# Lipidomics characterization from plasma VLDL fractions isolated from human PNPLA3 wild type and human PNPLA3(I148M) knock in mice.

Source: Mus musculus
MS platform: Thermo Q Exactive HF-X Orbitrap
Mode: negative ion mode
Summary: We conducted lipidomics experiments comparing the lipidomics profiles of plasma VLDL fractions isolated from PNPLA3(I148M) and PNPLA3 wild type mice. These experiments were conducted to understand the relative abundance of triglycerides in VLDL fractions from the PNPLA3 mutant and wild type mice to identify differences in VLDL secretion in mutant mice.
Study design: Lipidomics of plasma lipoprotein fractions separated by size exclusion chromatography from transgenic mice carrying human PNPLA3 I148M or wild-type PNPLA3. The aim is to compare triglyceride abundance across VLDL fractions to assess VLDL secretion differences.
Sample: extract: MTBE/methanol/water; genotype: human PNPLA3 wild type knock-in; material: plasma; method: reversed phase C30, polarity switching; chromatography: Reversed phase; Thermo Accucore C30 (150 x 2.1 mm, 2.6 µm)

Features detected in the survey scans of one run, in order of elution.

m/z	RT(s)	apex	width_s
743.5955	489	8.3e4	20
243.0605	489	7.5e4	28
636.8782	489	5.8e4	19
576.8828	490	6.7e4	16
248.9496	491	2.5e5	9
249.9639	491	8.2e4	10
287.0695	491	4.9e4	8
249.0098	492	1.5e5	14
224.8212	492	1.2e5	30
212.9789	493	1.1e5	29
250.9806	493	6.8e4	7
372.1139	494	8.2e4	86
621.8673	494	6.2e4	13
384.9484	494	6.2e4	12
688.9576	494	6.1e4	10
773.6426	494	6.1e4	6
236.9297	494	5.7e4	11
304.9143	496	9.5e4	37
534.9317	496	6.7e4	22
644.8044	496	5.6e4	5
493.3363	497	9.8e4	6
399.9600	497	5.6e4	13
218.0779	497	5.2e4	5
414.9848	499	5.7e4	14
623.8656	499	5.2e4	9
357.0644	500	6.9e4	18
588.8348	500	6.4e4	7
632.8835	500	5.4e4	8
330.1119	501	8.7e4	18
250.9804	502	6.4e4	5
773.6428	502	6.1e4	5
582.9086	503	8.9e4	83
590.8980	503	6.7e4	46
335.8915	503	5.2e4	6
224.8175	504	1.1e5	6
467.9484	504	7.8e4	20
256.9554	504	7.6e4	11
415.9250	504	7.6e4	13
285.9674	504	7.2e4	6
455.1516	504	4.9e4	10
